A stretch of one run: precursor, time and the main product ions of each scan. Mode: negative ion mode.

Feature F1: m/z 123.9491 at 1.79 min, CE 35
* 88.4180 | 100
* 56.6220 | 98
* 56.0218 | 97
* 62.9138 | 96
* 62.6073 | 91
* 68.1133 | 90
* 55.7138 | 88
* 67.6767 | 85
* 121.4691 | 84
* 75.7705 | 80

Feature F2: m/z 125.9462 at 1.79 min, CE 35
* 68.9953 | 100
* 92.6183 | 51
* 66.9129 | 46
* 50.9849 | 43
* 68.8562 | 43
* 62.8375 | 38

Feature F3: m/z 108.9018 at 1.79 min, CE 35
* 108.9014 | 100
* 72.9575 | 24
* 65.0585 | 21
* 73.9017 | 21

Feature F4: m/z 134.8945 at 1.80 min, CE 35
* 134.8941 | 100
* 99.9253 | 46
* 81.9474 | 3
* 59.0728 | 3
* 96.0476 | 3

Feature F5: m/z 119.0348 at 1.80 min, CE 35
* 59.0135 | 100

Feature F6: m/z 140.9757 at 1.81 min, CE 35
* 59.0135 | 100
* 70.9456 | 11
* 110.0884 | 7
* 85.9669 | 6
* 96.0587 | 5

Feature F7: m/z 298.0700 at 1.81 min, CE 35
* 182.9373 | 100
* 130.9900 | 89
* 211.0569 | 85
* 86.9980 | 85

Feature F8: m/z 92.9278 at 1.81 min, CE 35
* 92.9275 | 100
* 84.0437 | 47
* 52.9109 | 44
* 83.0479 | 42
* 82.9187 | 39
* 50.9477 | 36

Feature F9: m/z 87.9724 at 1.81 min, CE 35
* 56.5142 | 100
* 81.4647 | 87
* 67.4434 | 83

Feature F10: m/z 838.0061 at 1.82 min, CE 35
* 140.9752 | 100
* 142.9725 | 98
* 70.9457 | 77
* 87.9722 | 67
* 123.9487 | 67
* 72.9427 | 54
* 462.9892 | 52
* 356.9823 | 41
* 89.9692 | 39
* 125.9457 | 38
* 193.9784 | 37
* 195.9758 | 36
* 197.9722 | 33
* 409.9867 | 27
* 500.3194 | 25
* 355.9838 | 25
* 357.9820 | 24
* 248.9785 | 23
* 752.8918 | 23
* 411.9797 | 21
* 436.4886 | 21
* 410.9830 | 21
* 463.6559 | 21
* 354.9856 | 20
* 445.3214 | 20
* 490.4897 | 20
* 657.3611 | 19
* 515.9944 | 19

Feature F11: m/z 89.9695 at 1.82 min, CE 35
* 77.0672 | 100
* 64.6579 | 96
* 57.5118 | 93
* 80.8186 | 90
* 51.5615 | 88
* 77.5455 | 88
* 80.1582 | 87
* 51.7429 | 81

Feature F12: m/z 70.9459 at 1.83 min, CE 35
* 62.4459 | 100
* 66.7824 | 82
* 65.8322 | 73
* 63.2624 | 71
* 53.9134 | 70
* 67.8599 | 70
* 56.6438 | 70

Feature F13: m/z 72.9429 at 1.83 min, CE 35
* 56.8426 | 100

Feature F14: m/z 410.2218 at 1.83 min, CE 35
* 142.9724 | 100
* 140.9755 | 63
* 70.9456 | 61
* 72.9426 | 48
* 87.9721 | 47
* 89.9692 | 44
* 125.9458 | 32
* 123.9487 | 30
* 195.9755 | 29
* 144.9693 | 27
* 193.9783 | 23
* 59.0134 | 21
* 239.9500 | 17
* 110.8985 | 16
* 178.8356 | 15
* 370.8112 | 15
* 292.3091 | 13
* 128.1595 | 13

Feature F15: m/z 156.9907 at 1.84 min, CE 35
* 59.0135 | 100

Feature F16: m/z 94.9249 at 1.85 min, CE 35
* 79.9568 | 100
* 59.0133 | 49
* 62.9566 | 38
* 52.0205 | 34
* 56.0637 | 31

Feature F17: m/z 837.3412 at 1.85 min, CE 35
* 140.9753 | 100
* 70.9457 | 97
* 142.9722 | 86
* 87.9721 | 68
* 125.9457 | 62
* 72.9425 | 55
* 89.9691 | 55
* 195.9759 | 53
* 123.9487 | 48
* 408.9875 | 43
* 480.6574 | 41
* 409.9853 | 39
* 193.9784 | 32
* 248.9789 | 31
* 407.9879 | 30
* 444.6546 | 28
* 445.3213 | 27
* 463.6549 | 27
* 197.9723 | 26
* 498.3223 | 26
* 462.9889 | 26
* 303.9783 | 24
* 445.9862 | 23
* 428.3179 | 23
* 435.4866 | 22
* 436.4856 | 20
* 357.9830 | 20
* 301.9815 | 20

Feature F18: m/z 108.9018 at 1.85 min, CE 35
* 108.9016 | 100
* 102.8835 | 22
* 91.6252 | 20
* 64.3839 | 20
* 67.7836 | 18
* 54.6912 | 18
* 74.9956 | 18
* 52.7749 | 17
* 62.8102 | 16
* 52.7782 | 15
* 53.8694 | 15

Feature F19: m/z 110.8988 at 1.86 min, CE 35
* 110.8985 | 100
* 82.9066 | 29
* 73.9249 | 28

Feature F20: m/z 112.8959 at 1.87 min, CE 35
* 68.9952 | 100
* 89.8453 | 27
* 62.8774 | 25
* 74.9887 | 24
* 90.4718 | 24
* 65.6953 | 23
* 67.3497 | 22
* 84.6581 | 22
* 100.1795 | 20
* 81.1386 | 20

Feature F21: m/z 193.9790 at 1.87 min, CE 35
* 70.9457 | 100
* 173.5444 | 28
* 87.9720 | 20
* 72.8138 | 11
* 51.0588 | 10
* 70.8125 | 9
* 56.3774 | 9
* 108.3432 | 9
* 144.5032 | 9
* 93.3137 | 9
* 69.1594 | 8
* 54.3968 | 8

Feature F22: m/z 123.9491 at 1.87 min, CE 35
* 51.5063 | 100
* 52.6634 | 92
* 54.5621 | 86
* 68.3619 | 83
* 52.8893 | 82
* 51.5629 | 81
* 52.5877 | 78

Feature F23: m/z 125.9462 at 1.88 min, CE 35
* 68.9953 | 100
* 76.2308 | 59
* 52.7909 | 53
* 60.4108 | 51
* 61.1486 | 51
* 55.3369 | 48
* 109.9429 | 47
* 71.7024 | 46

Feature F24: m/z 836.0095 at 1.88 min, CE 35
* 70.9457 | 100
* 140.9753 | 64
* 87.9721 | 52
* 142.9722 | 49
* 123.9487 | 45
* 355.9842 | 37
* 193.9785 | 36
* 125.9457 | 36
* 462.9889 | 35
* 195.9757 | 34
* 248.9791 | 28
* 354.9854 | 27
* 498.9890 | 25
* 72.9427 | 24
* 301.9824 | 23
* 144.9695 | 21
* 462.3217 | 21
* 434.4902 | 21
* 89.9692 | 20
* 488.4921 | 17
* 409.9835 | 17
* 407.9890 | 16
* 809.8931 | 16
* 197.9727 | 16
* 607.4664 | 16
* 435.4900 | 15
* 408.9877 | 15
* 394.1129 | 15

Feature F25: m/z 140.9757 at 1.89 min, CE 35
* 59.0135 | 100
* 70.9456 | 32
* 109.2932 | 9
* 129.6698 | 7
* 62.2160 | 7
* 80.4049 | 7
* 127.8269 | 6

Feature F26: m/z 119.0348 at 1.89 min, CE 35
* 59.0135 | 100

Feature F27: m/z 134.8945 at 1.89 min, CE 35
* 134.8942 | 100
* 99.9254 | 42
* 59.0134 | 9

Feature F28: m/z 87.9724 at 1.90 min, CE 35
* 54.1134 | 100
* 65.7550 | 98
* 75.7789 | 91
* 50.8912 | 88
* 51.9108 | 88
* 76.8383 | 86
* 55.8008 | 86
* 80.5720 | 85
* 50.6396 | 82

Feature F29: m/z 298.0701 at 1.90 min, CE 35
* 53.0775 | 100
* 214.9004 | 97
* 146.0055 | 89
* 258.1811 | 88
* 97.9279 | 87
* 107.0216 | 77

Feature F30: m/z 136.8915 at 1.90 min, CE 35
* 93.0454 | 100
* 136.8913 | 74
* 93.0340 | 42
* 99.9253 | 28
* 86.1070 | 8

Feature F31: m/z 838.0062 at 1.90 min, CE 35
* 142.9724 | 100
* 140.9753 | 93
* 70.9456 | 78
* 72.9428 | 65
* 87.9723 | 62
* 123.9487 | 58
* 462.9891 | 51
* 125.9459 | 47
* 464.9853 | 45
* 89.9691 | 41
* 195.9758 | 40
* 409.9853 | 36
* 355.9832 | 36
* 356.9817 | 31
* 436.4870 | 27
* 248.9785 | 26
* 197.9723 | 25
* 499.6568 | 25
* 445.9883 | 25
* 407.9875 | 24
* 301.9823 | 24
* 464.3181 | 24
* 481.9891 | 24
* 427.6537 | 22
* 193.9785 | 22
* 428.3187 | 21
* 479.9911 | 21
* 480.6572 | 20

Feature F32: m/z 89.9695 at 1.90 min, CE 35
* 54.5860 | 100
* 58.6452 | 100
* 50.5016 | 94
* 58.1166 | 88
* 53.4358 | 84
* 61.7777 | 80
* 57.9343 | 73

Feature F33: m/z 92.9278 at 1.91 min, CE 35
* 92.9275 | 100
* 54.8968 | 87
* 55.0708 | 81
* 63.0338 | 72

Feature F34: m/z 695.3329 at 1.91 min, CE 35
* 142.9726 | 100
* 140.9754 | 94
* 87.9723 | 70
* 70.9457 | 70
* 195.9757 | 69
* 123.9487 | 44
* 72.9427 | 44
* 193.9784 | 41
* 89.9691 | 40
* 125.9456 | 38
* 463.9867 | 31
* 197.9725 | 30
* 144.9695 | 27
* 464.9855 | 26
* 462.9889 | 24
* 301.9816 | 22
* 248.9784 | 20
* 356.9825 | 20
* 127.9431 | 19
* 303.9784 | 19
* 436.4876 | 17
* 489.4900 | 16
* 490.4920 | 15
* 543.4923 | 14
* 517.9938 | 13
* 408.9879 | 13
* 437.4825 | 12
* 354.9850 | 12

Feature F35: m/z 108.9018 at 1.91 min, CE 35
* 108.9015 | 100
* 71.6604 | 21
* 68.1325 | 17
* 100.1585 | 17
* 86.0269 | 17
* 52.3900 | 16
* 59.9331 | 15
* 52.5140 | 14

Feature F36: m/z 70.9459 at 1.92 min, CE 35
* 59.9514 | 100
* 70.9455 | 91

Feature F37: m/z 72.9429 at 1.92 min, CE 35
* 63.1069 | 100

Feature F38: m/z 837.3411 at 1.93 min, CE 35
* 70.9457 | 100
* 142.9722 | 87
* 140.9753 | 73
* 87.9723 | 68
* 72.9427 | 54
* 409.9872 | 49
* 89.9691 | 44
* 462.9909 | 39
* 195.9757 | 37
* 123.9486 | 32
* 463.6546 | 32
* 125.9458 | 31
* 462.3251 | 31
* 410.9844 | 30
* 354.9852 | 29
* 445.9879 | 28
* 355.9833 | 28
* 144.9691 | 24
* 301.9823 | 24
* 445.3224 | 23
* 193.9784 | 23
* 460.9920 | 22
* 463.9875 | 22
* 356.9826 | 21
* 480.6548 | 20
* 248.9790 | 19
* 481.3220 | 18
* 428.9851 | 18

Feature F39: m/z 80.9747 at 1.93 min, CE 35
* 51.9846 | 100
* 52.0824 | 87
* 69.2901 | 80
* 75.2440 | 80
* 51.2672 | 79

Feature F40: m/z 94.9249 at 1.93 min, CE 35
* 59.0134 | 100
* 79.9568 | 85
* 81.9970 | 58
* 63.9554 | 58
* 51.9998 | 53
* 89.9047 | 52

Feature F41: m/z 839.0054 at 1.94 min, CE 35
* 70.9457 | 100
* 72.9428 | 79
* 142.9725 | 74
* 140.9753 | 67
* 195.9755 | 54
* 87.9721 | 52
* 125.9456 | 50
* 89.9691 | 46
* 144.9694 | 44
* 464.9854 | 39
* 356.9830 | 31
* 439.4826 | 29
* 462.9878 | 28
* 500.9880 | 28
* 197.9730 | 27
* 193.9786 | 26
* 123.9488 | 25
* 446.6535 | 23
* 410.9847 | 23
* 447.3147 | 22
* 437.4879 | 20
* 409.9862 | 20
* 306.8384 | 19
* 55.9911 | 17
* 567.7444 | 17
* 133.0830 | 16
* 248.9785 | 15
* 51.9915 | 14

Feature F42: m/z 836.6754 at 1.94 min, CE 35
* 70.9457 | 100
* 140.9755 | 90
* 87.9723 | 81
* 142.9724 | 71
* 123.9489 | 57
* 462.9888 | 56
* 72.9428 | 55
* 89.9692 | 51
* 301.9821 | 46
* 193.9789 | 44
* 125.9458 | 44
* 195.9755 | 39
* 407.9889 | 39
* 445.3225 | 38
* 356.9830 | 35
* 480.6556 | 29
* 408.9875 | 28
* 409.9864 | 25
* 460.9930 | 24
* 445.9861 | 23
* 462.3232 | 21
* 354.9853 | 21
* 489.4922 | 19
* 435.4893 | 18
* 463.6547 | 17
* 248.9794 | 17
* 464.9838 | 16
* 303.9797 | 15

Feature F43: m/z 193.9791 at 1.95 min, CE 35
* 70.9457 | 100
* 87.9722 | 17
* 86.5161 | 9
* 85.6606 | 8
* 114.7687 | 8
* 139.6660 | 7
* 96.4194 | 7
* 91.6968 | 7
* 122.2684 | 7
* 182.6307 | 7
* 148.1163 | 7

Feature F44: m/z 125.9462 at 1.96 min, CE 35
* 68.9954 | 100
* 90.0727 | 94
* 60.8954 | 92
* 112.9937 | 91
* 74.0645 | 81

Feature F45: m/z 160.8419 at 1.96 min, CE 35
* 160.8417 | 100
* 71.0133 | 69
* 99.0082 | 57
* 106.9983 | 16
* 81.8886 | 15

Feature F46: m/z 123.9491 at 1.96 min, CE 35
* 70.9456 | 100
* 100.0741 | 85
* 55.3344 | 75
* 75.1916 | 75
* 59.8539 | 75

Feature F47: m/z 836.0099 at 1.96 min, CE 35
* 140.9754 | 100
* 142.9725 | 98
* 70.9457 | 83
* 87.9721 | 75
* 123.9488 | 63
* 193.9783 | 56
* 407.9887 | 44
* 462.9894 | 41
* 89.9691 | 41
* 301.9821 | 41
* 354.9847 | 39
* 195.9756 | 39
* 72.9426 | 37
* 462.3222 | 36
* 125.9458 | 36
* 356.9824 | 32
* 460.9920 | 28
* 248.9795 | 27
* 409.9875 | 25
* 246.9821 | 24
* 428.3197 | 24
* 355.9834 | 23
* 480.6573 | 21
* 461.6580 | 20
* 434.4902 | 17
* 300.9839 | 15
* 144.9690 | 14
* 303.9792 | 14

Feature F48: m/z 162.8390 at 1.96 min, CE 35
* 162.8382 | 100
* 102.0689 | 22
* 140.1632 | 21
* 69.0604 | 18

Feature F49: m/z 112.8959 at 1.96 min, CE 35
* 68.9953 | 100
* 89.5273 | 14
* 88.8368 | 12

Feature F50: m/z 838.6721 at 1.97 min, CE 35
* 142.9724 | 100
* 87.9721 | 81
* 140.9753 | 75
* 70.9458 | 70
* 89.9693 | 67
* 462.9893 | 53
* 409.9859 | 51
* 72.9426 | 51
* 195.9757 | 49
* 123.9486 | 47
* 125.9458 | 44
* 356.9828 | 41
* 464.3198 | 37
* 427.6531 | 36
* 481.9891 | 35
* 144.9698 | 32
* 464.9856 | 31
* 193.9786 | 31
* 463.6533 | 30
* 500.9871 | 28
* 354.9848 | 28
* 463.9877 | 23
* 355.9837 | 23
* 197.9728 | 23
* 437.4852 | 23
* 357.9810 | 22
* 435.4907 | 22
* 301.9821 | 21

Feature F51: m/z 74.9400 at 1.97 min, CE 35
* 56.9003 | 100
* 63.2460 | 96
* 68.7840 | 96
* 60.2101 | 90
* 68.0020 | 89
* 65.7803 | 87
* 69.0668 | 85
* 64.7176 | 84
* 68.7739 | 82
* 54.0865 | 81
* 58.7120 | 72

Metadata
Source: Vibrio cholerae
Acquired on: Thermo Fusion Orbitrap
Strain: N16961 background
Method: hilic neg
Material: bacterial cells
This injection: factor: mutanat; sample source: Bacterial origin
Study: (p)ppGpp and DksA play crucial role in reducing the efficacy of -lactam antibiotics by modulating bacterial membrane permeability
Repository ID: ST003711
